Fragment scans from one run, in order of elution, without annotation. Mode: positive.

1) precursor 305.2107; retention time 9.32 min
Main peaks, >15%: 105.0701, 157.1018, 159.1174, 171.1169, 185.0968, 185.1329, 199.1119, 231.1372, 245.1164, 245.1533, 259.1701, 273.1490, 287.1642, 305.2099

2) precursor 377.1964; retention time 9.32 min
Main peaks, >15%: 107.0858, 123.0806, 239.1434, 257.1539, 267.1378, 271.1695, 285.1486, 299.1642, 317.1744, 327.1595, 345.1363, 345.1683, 359.1856, 377.1952

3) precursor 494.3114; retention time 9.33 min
Main peaks, >15%: 116.0710, 476.3015, 494.3134
Other peaks, <15%: 84.0446, 124.0760, 125.0599, 135.0806, 142.0870, 143.0710, 156.1022, 157.1017, 248.1652, 444.2757, 447.3479

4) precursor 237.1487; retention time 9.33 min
Main peaks, >15%: 113.0235, 237.1485
Other peaks, <15%: 83.0858, 85.0286, 95.0857, 109.0649, 121.1013, 125.1327, 137.0600, 155.0706, 177.1275, 205.1225, 219.1386

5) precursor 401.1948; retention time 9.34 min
Main peaks, >15%: 401.1949
Other peaks, <15%: 93.0700, 95.0856, 105.0704, 107.0858, 119.0857, 125.0597, 135.0806, 159.1171, 173.0965, 341.1741, 365.1592, 369.1680, 383.2205

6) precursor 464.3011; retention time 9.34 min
Main peaks, >15%: 106.0500, 107.0856, 109.1013, 121.1013, 133.1014, 135.1170, 147.1171, 151.1120, 159.1171, 171.1171, 173.1327, 185.1327, 428.2802, 446.2914

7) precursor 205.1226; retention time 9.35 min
Main peaks, >15%: 159.1171, 205.1226
Other peaks, <15%: 95.0492, 105.0700, 107.0857, 113.0598, 117.0699, 119.0857, 131.0857, 135.1170, 145.1014, 163.1119, 177.1275, 187.1121

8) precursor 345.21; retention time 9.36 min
Main peaks, >15%: 267.1386, 285.1481, 313.1803, 345.2057
Other peaks, <15%: 119.0857, 145.1013, 197.1326, 211.1122, 225.1288, 253.1226, 271.1692, 313.1432, 327.1579, 327.1960

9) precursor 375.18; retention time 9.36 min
Main peaks, >15%: 375.1784
Other peaks, <15%: 95.0857, 145.1017, 157.1015, 159.1170, 171.1171, 255.1380, 269.1534, 283.1335, 297.1486, 315.1596, 343.1534, 343.1917, 357.2084

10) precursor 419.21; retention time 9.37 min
Main peaks, >15%: 419.2054
Other peaks, <15%: 81.0703, 93.0701, 95.0493, 95.0857, 107.0858, 109.0650, 133.1015, 145.1014, 157.1012, 281.1528, 327.1594, 341.1747, 387.1780

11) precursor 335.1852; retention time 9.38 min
Main peaks, >15%: 93.0701, 95.0856, 111.0806, 119.0857, 139.0754, 171.1016, 215.1074, 243.1382, 257.1541, 275.1639, 285.1480, 303.1585, 317.1744, 335.1838

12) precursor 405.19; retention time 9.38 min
Main peaks, >15%: 405.1892
Other peaks, <15%: 81.0701, 95.0857, 107.0857, 119.0855, 145.1010, 197.1330, 211.1483, 225.1278, 253.1226, 299.1636, 327.1959, 345.1696, 373.1657

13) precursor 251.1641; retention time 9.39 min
Main peaks, >15%: 95.0856, 109.1013, 123.1169, 151.0756, 177.0913, 233.1539
Other peaks, <15%: 105.0700, 119.0857, 133.1013, 189.1642, 191.1065, 215.1434, 219.1382, 251.1637

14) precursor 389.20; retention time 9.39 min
Main peaks, >15%: 389.1943
Other peaks, <15%: 81.0701, 107.0856, 109.0650, 121.1012, 127.0755, 145.1011, 151.0753, 269.1537, 283.1700, 329.1750, 353.1720, 357.1714, 371.1858

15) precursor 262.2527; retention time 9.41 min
Main peaks, >15%: 81.0701, 95.0856, 107.0856, 119.0857, 262.2530
Other peaks, <15%: 84.0809, 93.0700, 105.0700, 109.1014, 121.1013, 124.1123, 135.1170, 149.1327, 245.2267

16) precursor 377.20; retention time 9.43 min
Main peaks, >15%: 95.0859, 119.0856, 159.1170, 211.1486, 239.1434, 257.1173, 257.1531, 271.1691, 285.1488, 299.1639, 317.1746, 345.1705, 359.1855, 377.1946

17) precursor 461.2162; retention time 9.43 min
Main peaks, >15%: 461.2219
Other peaks, <15%: 81.0701, 107.0856, 109.1013, 115.0578, 119.0859, 121.1014, 131.0858, 133.1014, 145.1010, 165.0912, 187.1122, 429.1896, 447.3475

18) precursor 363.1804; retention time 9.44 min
Main peaks, >15%: 119.0856, 133.1013, 225.1278, 243.1386, 257.1544, 271.1327, 285.1483, 285.1803, 303.1588, 313.1791, 331.1544, 331.1888, 345.2069, 363.1783

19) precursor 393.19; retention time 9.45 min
Main peaks, >15%: 95.0856, 133.1013, 241.1227, 255.1380, 283.1329, 287.1641, 301.1429, 315.1595, 361.1644, 393.1900
Other peaks, <15%: 109.1013, 145.1013, 213.1279, 343.1911

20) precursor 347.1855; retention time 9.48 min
Main peaks, >15%: 119.0856, 133.1008, 145.1012, 157.1012, 171.1166, 255.1381, 269.1531, 287.1637, 315.1586, 329.1749, 347.1845
Other peaks, <15%: 241.1590, 273.1486, 297.1480

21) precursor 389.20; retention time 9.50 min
Main peaks, >15%: 389.1944
Other peaks, <15%: 95.0855, 107.0857, 119.0856, 145.1012, 269.1538, 283.1688, 311.1634, 315.1585, 329.1740, 339.1588, 357.1698, 371.1841, 371.2240

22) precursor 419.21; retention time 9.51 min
Main peaks, >15%: 419.2047
Other peaks, <15%: 95.0856, 105.0701, 107.0856, 109.0648, 119.0856, 121.1012, 131.0856, 145.1016, 159.1173, 225.1279, 341.1749, 387.1763, 401.1943

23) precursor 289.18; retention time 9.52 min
Main peaks, >15%: 109.0651, 119.0857, 133.1012, 145.1014, 151.0757, 159.1171, 187.1118, 215.1075, 229.1225, 231.1381, 243.1751, 257.1172, 271.1692, 289.1792

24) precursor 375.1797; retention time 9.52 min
Main peaks, >15%: 315.1588, 343.1539, 375.1780
Other peaks, <15%: 107.0857, 119.0857, 121.1018, 133.1013, 149.0962, 237.1291, 255.1388, 269.1539, 297.1477, 297.1852, 357.2061

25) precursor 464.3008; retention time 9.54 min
Main peaks, >15%: 107.0853, 109.1014, 119.0858, 121.1014, 135.1169, 145.1015, 147.1170, 159.1173, 171.1171, 241.1954, 284.2948, 302.3049, 428.2805, 446.2904

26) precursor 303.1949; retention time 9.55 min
Main peaks, >15%: 119.0858, 123.0806, 151.0757, 243.1383, 285.1488, 285.1848, 303.1951
Other peaks, <15%: 95.0856, 107.0857, 133.1015, 145.1016, 161.0964, 225.1276, 229.1224

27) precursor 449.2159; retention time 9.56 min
Main peaks, >15%: 449.2224
Other peaks, <15%: 81.0702, 83.0494, 107.0856, 109.0650, 109.1015, 119.0858, 123.0807, 133.1012, 145.1012, 159.1174, 173.0965, 389.1955, 417.1903

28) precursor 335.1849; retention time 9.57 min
Main peaks, >15%: 107.0856, 159.1171, 201.1278, 215.1067, 215.1433, 243.1018, 243.1375, 257.1535, 275.1638, 285.1486, 303.1220, 303.1582, 317.1748, 335.1833

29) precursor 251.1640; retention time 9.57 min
Main peaks, >15%: 173.1327, 219.1383, 251.1622
Other peaks, <15%: 131.0856, 145.1013, 191.1432

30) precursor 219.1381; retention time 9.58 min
Main peaks, >15%: 117.0698, 119.0855, 131.0855, 145.0650, 145.1012, 159.0809, 159.1169, 173.1326, 177.0918, 187.0755, 191.1432, 219.1383
Other peaks, <15%: 163.0754, 201.1274

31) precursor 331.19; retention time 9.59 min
Main peaks, >15%: 119.0859, 211.1121, 271.1371, 271.1686, 285.1855, 313.1802, 331.1907
Other peaks, <15%: 105.0704, 109.1011, 145.1011, 183.1170, 197.1318, 229.1231, 299.1286

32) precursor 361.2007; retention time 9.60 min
Main peaks, >15%: 81.0701, 93.0699, 95.0857, 97.0649, 107.0856, 109.1013, 121.1012, 135.1169, 219.2109, 237.2215, 255.2320, 301.1794, 329.1745, 361.1995

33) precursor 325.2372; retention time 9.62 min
Main peaks, >15%: 79.0544, 81.0700, 93.0699, 95.0856, 107.0857, 121.1013, 131.0858, 135.1170, 145.1014, 149.1326, 159.1172, 173.1328, 215.1798, 233.1902

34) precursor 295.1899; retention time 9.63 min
Main peaks, >15%: 85.0286, 101.0235, 133.1012, 139.1118, 175.1120, 193.1223, 203.1070, 221.1175, 239.1277, 295.1908
Other peaks, <15%: 119.0857, 121.1011, 161.0961, 179.1070

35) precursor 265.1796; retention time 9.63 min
Main peaks, >15%: 95.0492, 173.1328, 205.1590, 215.1436, 233.1539, 265.1798
Other peaks, <15%: 109.0650, 121.0649, 133.1014, 135.0805, 145.1013, 149.0964, 187.1481, 205.1228

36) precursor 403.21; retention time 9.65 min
Main peaks, >15%: 95.0857, 105.0702, 107.0854, 109.0651, 121.1012, 133.1012, 145.1013, 157.1012, 183.0630, 183.1172, 343.1914, 357.2431, 371.1857, 385.2413

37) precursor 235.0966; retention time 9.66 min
Main peaks, >15%: 119.0857, 133.0648, 133.1014, 147.0804, 147.1169, 161.0962, 165.0912, 175.0756, 175.1119, 179.0706, 193.0861, 207.1018, 217.1231, 235.0967

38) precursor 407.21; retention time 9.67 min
Main peaks, >15%: 81.0702, 107.0857, 119.0858, 145.1013, 157.1016, 269.1533, 329.1765, 347.1864, 357.1702, 375.1826, 407.2126
Other peaks, <15%: 105.0700, 199.1120, 297.1487

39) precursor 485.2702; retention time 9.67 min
Main peaks, >15%: 139.0156, 285.2422
Other peaks, <15%: 81.0701, 85.1013, 95.0856, 109.1013, 177.0314, 213.0524, 405.2405, 485.2655

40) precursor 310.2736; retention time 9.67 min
Main peaks, >15%: 79.0546, 81.0701, 86.0602, 93.0699, 95.0856, 105.0698, 107.0857, 109.1012, 119.0856, 121.1013, 123.1172, 135.1172, 145.1012, 292.2631

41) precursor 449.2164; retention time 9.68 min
Main peaks, >15%: 449.2198
Other peaks, <15%: 81.0700, 93.0700, 95.0493, 107.0856, 109.0647, 119.0857, 133.1013, 135.0805, 145.1011, 171.1169, 269.1541, 293.1541, 447.3473

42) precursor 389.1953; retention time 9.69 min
Main peaks, >15%: 389.1938
Other peaks, <15%: 93.0700, 105.0700, 107.0855, 109.1013, 119.0857, 121.1015, 145.1014, 269.1543, 297.1487, 311.1642, 329.1747, 357.1681, 371.2259

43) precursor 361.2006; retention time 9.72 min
Main peaks, >15%: 283.1690, 301.1793, 329.1742, 361.1994
Other peaks, <15%: 107.0858, 119.0855, 121.1015, 157.1019, 159.1170, 171.1171, 241.1226, 269.1532, 311.1642, 343.1910

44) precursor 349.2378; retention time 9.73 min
Main peaks, >15%: 105.0700, 119.0858, 131.0857, 133.1013, 145.1014, 159.1171, 173.1327, 183.1171, 213.1640, 215.1798, 229.1954, 239.1796, 257.1902, 349.2380

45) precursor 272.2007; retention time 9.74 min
Main peaks, >15%: 174.1279, 214.1593, 272.2007
Other peaks, <15%: 172.1120, 199.1355, 200.1435, 215.1671, 240.1956

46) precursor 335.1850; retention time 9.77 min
Main peaks, >15%: 95.0856, 107.0857, 133.1013, 145.1014, 159.1172, 215.1069, 215.1431, 243.1386, 257.1537, 275.1639, 303.1583, 317.1746, 317.2113, 335.1827

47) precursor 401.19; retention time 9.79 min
Main peaks, >15%: 401.1935
Other peaks, <15%: 93.0700, 95.0492, 95.0856, 105.0699, 107.0856, 109.1015, 119.0855, 131.0852, 133.1012, 157.1011, 159.1170, 341.1753, 369.1678

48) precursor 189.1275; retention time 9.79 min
Main peaks, >15%: 156.0936, 159.1171, 171.1170, 189.1275
Other peaks, <15%: 105.0703, 119.0856, 133.1013, 143.0856, 145.1013, 147.0807, 147.1172, 161.1327, 174.1041

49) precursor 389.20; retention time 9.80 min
Main peaks, >15%: 95.0856, 109.1014, 119.0857, 121.1013, 145.1011, 251.1436, 255.1377, 269.1544, 283.1691, 297.1479, 311.1633, 329.1743, 357.1693, 371.2242

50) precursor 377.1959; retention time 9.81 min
Main peaks, >15%: 197.1328, 257.1533, 267.1375, 285.1479, 299.1640, 317.1746, 345.1693, 377.1937
Other peaks, <15%: 107.0855, 161.0962, 271.1689, 313.1432, 327.1590, 341.1733

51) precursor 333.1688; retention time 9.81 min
Main peaks, >15%: 315.1959, 333.1673
Other peaks, <15%: 81.0702, 107.0856, 119.0858, 133.1013, 145.1017, 157.1006, 171.1162, 241.1222, 255.1383, 273.1487, 287.2002, 301.1797

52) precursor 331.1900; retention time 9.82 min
Main peaks, >15%: 81.0701, 119.0854, 197.1324, 211.1113, 211.1481, 271.1349, 271.1681, 285.1851, 299.1276, 299.1638, 313.1797, 331.1892
Other peaks, <15%: 107.0858, 253.1587

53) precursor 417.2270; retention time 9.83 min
Main peaks, >15%: 93.0700, 95.0856, 107.0857, 109.1014, 119.0857, 133.1012, 199.1119, 385.1620, 385.2045, 417.2292
Other peaks, <15%: 105.0699, 157.1015, 159.1170, 339.1960

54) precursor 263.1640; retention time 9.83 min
Main peaks, >15%: 157.1014, 175.1119, 185.1329, 189.1277, 203.1433, 231.1380, 263.1641
Other peaks, <15%: 119.0856, 133.1018, 161.0965, 171.1170, 190.1357, 203.1071, 245.1540

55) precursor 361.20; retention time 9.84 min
Main peaks, >15%: 269.1536, 283.1689, 301.1796, 329.1744, 361.1996
Other peaks, <15%: 95.0858, 105.0697, 107.0857, 131.0855, 145.1016, 159.1171, 227.1442, 287.1634, 311.1632

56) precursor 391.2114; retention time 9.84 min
Main peaks, >15%: 149.0236, 391.2102
Other peaks, <15%: 81.0702, 95.0857, 107.0856, 109.1012, 119.0856, 121.1013, 167.0344, 239.1437, 281.1526, 299.1637, 313.1795, 359.1850

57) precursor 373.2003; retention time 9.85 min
Main peaks, >15%: 373.1999
Other peaks, <15%: 81.0699, 105.0699, 107.0854, 119.0855, 171.1170, 225.1278, 239.1432, 295.1688, 313.1788, 327.1948, 341.1744, 355.1903, 359.1854

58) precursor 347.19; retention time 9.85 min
Main peaks, >15%: 93.0701, 95.0855, 109.0649, 119.0858, 133.1013, 145.1016, 157.1017, 185.1329, 213.1273, 227.1437, 255.1384, 269.1538, 287.1641, 315.1586

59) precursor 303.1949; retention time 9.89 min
Main peaks, >15%: 159.1174, 173.1326, 243.1381, 285.1843, 303.1948
Other peaks, <15%: 95.0855, 123.0807, 149.0600, 151.0752, 161.0966, 225.1277, 229.1223, 271.1327, 285.1478

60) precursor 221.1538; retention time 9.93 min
Main peaks, >15%: 105.0700, 119.0856, 133.1013, 147.1173, 161.0964, 161.1326, 189.1276, 221.1537
Other peaks, <15%: 121.1011, 147.0809, 175.1122, 175.1486, 203.1058, 203.1443

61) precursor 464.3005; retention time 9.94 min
Main peaks, >15%: 107.0860, 109.1014, 121.1015, 171.1168, 300.2680, 302.2840, 428.2809, 446.2936, 464.2982
Other peaks, <15%: 84.0809, 119.0855, 133.1012, 147.1169, 159.1170

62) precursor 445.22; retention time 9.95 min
Main peaks, >15%: 445.2245
Other peaks, <15%: 81.0702, 93.0700, 95.0856, 105.0701, 109.0651, 109.1013, 119.0857, 121.1014, 133.1013, 145.1014, 161.0967, 171.1170, 175.1118

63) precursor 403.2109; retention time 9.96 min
Main peaks, >15%: 403.2094
Other peaks, <15%: 81.0701, 95.0856, 105.0699, 107.0858, 109.0650, 119.0860, 121.1012, 135.0804, 311.1635, 343.1916, 367.1873, 371.1844, 385.2380

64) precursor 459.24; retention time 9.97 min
Main peaks, >15%: 81.0702, 93.0702, 95.0856, 105.0702, 107.0857, 109.1013, 119.0858, 121.0649, 131.0858, 133.1017, 145.1014, 159.1177, 171.1171, 173.0966

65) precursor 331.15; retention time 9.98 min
Main peaks, >15%: 107.0855, 133.1012, 157.1016, 197.1323, 211.1490, 225.1638, 239.1435, 253.1583, 257.1540, 271.1694, 285.1845, 299.1638, 313.1797, 331.1514

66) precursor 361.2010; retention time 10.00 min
Main peaks, >15%: 107.0857, 119.0858, 133.1017, 145.1015, 171.1169, 241.1593, 269.1542, 283.1693, 301.1797, 329.1744, 361.1996
Other peaks, <15%: 95.0857, 161.0964, 343.1913

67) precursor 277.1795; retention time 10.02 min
Main peaks, >15%: 147.0442, 165.0549, 203.1069, 221.1176
Other peaks, <15%: 119.0857, 217.1227, 245.1537, 259.1691, 277.1795

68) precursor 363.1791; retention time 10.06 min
Main peaks, >15%: 363.1780
Other peaks, <15%: 107.0859, 119.0857, 121.1016, 133.1013, 157.1018, 171.1171, 201.1279, 271.1678, 285.1846, 303.1576, 331.1529, 331.1904, 345.2063

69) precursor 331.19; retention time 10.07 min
Main peaks, >15%: 183.1171, 211.1482, 271.1695, 299.1630, 313.1795, 331.1892
Other peaks, <15%: 95.0856, 119.0857, 147.1168, 157.1012, 211.1127, 239.1428, 253.1595, 257.1534

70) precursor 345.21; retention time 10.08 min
Main peaks, >15%: 93.0702, 95.0857, 107.0857, 109.1015, 121.1012, 133.1012, 171.1171, 211.1122, 271.1693, 285.1488, 285.1845, 313.1793, 327.1964, 345.2052

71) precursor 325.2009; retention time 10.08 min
Main peaks, >15%: 209.1173, 237.1121, 269.1380
Other peaks, <15%: 111.0440, 153.0547, 181.0495, 181.1223, 191.1066, 293.1745, 325.2018

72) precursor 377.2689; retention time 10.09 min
Main peaks, >15%: 81.0701, 93.0700, 95.0856, 107.0856, 109.1015, 119.0855, 121.1013, 131.0858, 133.1014, 145.1012, 267.2109, 285.1502, 285.2191, 377.2708

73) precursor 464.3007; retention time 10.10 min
Main peaks, >15%: 106.0502, 107.0856, 109.1012, 119.0859, 121.1014, 133.1016, 135.1170, 151.1121, 159.1174, 171.1168, 185.1324, 428.2809, 446.2908, 464.2947

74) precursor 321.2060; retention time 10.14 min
Main peaks, >15%: 97.0286, 191.1432, 219.1384, 321.2060
Other peaks, <15%: 107.0854, 145.1013, 159.1170, 173.1324, 177.1272, 187.1125, 261.1479, 261.1856, 271.1695, 289.1795

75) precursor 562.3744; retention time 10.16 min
Main peaks, >15%: 104.1071, 132.1020, 562.3748
Other peaks, <15%: 86.0966

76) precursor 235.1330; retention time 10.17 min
Main peaks, >15%: 107.0856, 119.0857, 133.1014, 147.1172, 161.1326, 175.0759, 175.1121, 175.1485, 189.1639, 217.1226, 217.1559, 235.1331
Other peaks, <15%: 105.0702, 121.1013

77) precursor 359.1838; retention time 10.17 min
Main peaks, >15%: 95.0855, 327.1953, 359.1826
Other peaks, <15%: 81.0701, 107.0856, 119.0857, 133.1012, 157.1015, 225.1276, 225.1640, 267.1379, 267.1742, 327.1584, 341.2112

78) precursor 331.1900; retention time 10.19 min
Main peaks, >15%: 81.0700, 85.1013, 95.0855, 107.0854, 121.1015, 133.1011, 145.1015, 159.1169, 169.1016, 253.1588, 271.1691, 299.1633, 313.1791, 331.1890

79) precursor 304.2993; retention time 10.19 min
Main peaks, >15%: 91.0543, 212.2375, 304.2996

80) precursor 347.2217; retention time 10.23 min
Main peaks, >15%: 107.0858, 119.0858, 121.1012, 145.1009, 171.1171, 185.1329, 199.1121, 255.1378, 273.1849, 287.2000, 315.1579, 315.1959, 329.2109, 347.2213

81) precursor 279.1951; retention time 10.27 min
Main peaks, >15%: 145.1016, 149.0238, 159.1171, 201.1641, 219.1747, 229.1586, 247.1696, 279.1958
Other peaks, <15%: 119.0853, 131.0854, 173.0965, 187.1122, 205.1228, 219.1417

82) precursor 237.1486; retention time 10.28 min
Main peaks, >15%: 121.1012, 219.1383, 237.1488
Other peaks, <15%: 81.0701, 93.0700, 107.0855, 121.0652, 135.0804, 145.1012, 163.1124, 172.9780, 177.1276, 181.1123, 219.1746

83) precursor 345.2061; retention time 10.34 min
Main peaks, >15%: 271.1689, 313.1795, 345.2046
Other peaks, <15%: 81.0701, 95.0857, 107.0854, 109.1011, 119.0856, 121.1014, 159.1168, 267.1745, 285.1478, 285.1846, 327.1960

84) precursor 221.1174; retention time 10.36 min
Main peaks, >15%: 161.0962, 165.0547, 175.1118, 179.1067, 203.1067, 221.1174
Other peaks, <15%: 133.1012, 137.0598, 193.1224

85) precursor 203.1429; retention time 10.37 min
Main peaks, >15%: 185.1325, 203.1431
Other peaks, <15%: 119.0856, 143.0854, 157.1013, 159.1170, 161.0961, 161.1325, 170.1090

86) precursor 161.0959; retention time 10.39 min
Main peaks, >15%: 105.0699, 133.1011, 161.0962
Other peaks, <15%: 91.0542, 92.9589, 93.0699, 107.0856, 119.0855, 121.0652, 128.0622, 131.0858, 133.0651, 143.0853, 146.0726

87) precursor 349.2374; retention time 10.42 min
Main peaks, >15%: 81.0700, 93.0698, 95.0856, 107.0857, 109.1014, 119.0858, 133.1009, 145.1013, 159.1165, 161.0966, 171.1170, 173.1328, 211.1478, 349.2368

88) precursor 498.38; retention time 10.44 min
Main peaks, >15%: 102.0551, 140.1070, 158.1176, 170.1178, 172.1332, 183.1381, 202.1443, 279.2316, 498.3859
Other peaks, <15%: 107.0855, 121.1011, 141.1276, 311.2571, 324.2175

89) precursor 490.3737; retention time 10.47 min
Main peaks, >15%: 104.1070, 132.1020, 490.3740
Other peaks, <15%: 86.0966

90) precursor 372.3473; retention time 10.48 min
Main peaks, >15%: 81.0701, 83.0857, 95.0856, 97.1012, 109.1011, 111.1168, 121.1012, 133.1013, 147.1170, 283.2637, 301.2902, 305.2105, 319.2997, 354.3368

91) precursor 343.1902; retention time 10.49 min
Main peaks, >15%: 101.0598, 129.0547, 241.1225, 311.1637
Other peaks, <15%: 163.0757, 343.1889

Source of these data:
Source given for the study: environmental samples
Mass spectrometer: Q Exactive
Study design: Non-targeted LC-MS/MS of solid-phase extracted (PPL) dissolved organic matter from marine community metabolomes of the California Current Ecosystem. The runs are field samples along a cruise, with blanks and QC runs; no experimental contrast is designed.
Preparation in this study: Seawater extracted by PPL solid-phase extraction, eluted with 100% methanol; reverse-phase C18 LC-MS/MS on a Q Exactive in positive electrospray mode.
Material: seawater dissolved organic matter
Extract: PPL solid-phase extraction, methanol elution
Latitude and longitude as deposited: 34.85 N, 121.47 W
Method: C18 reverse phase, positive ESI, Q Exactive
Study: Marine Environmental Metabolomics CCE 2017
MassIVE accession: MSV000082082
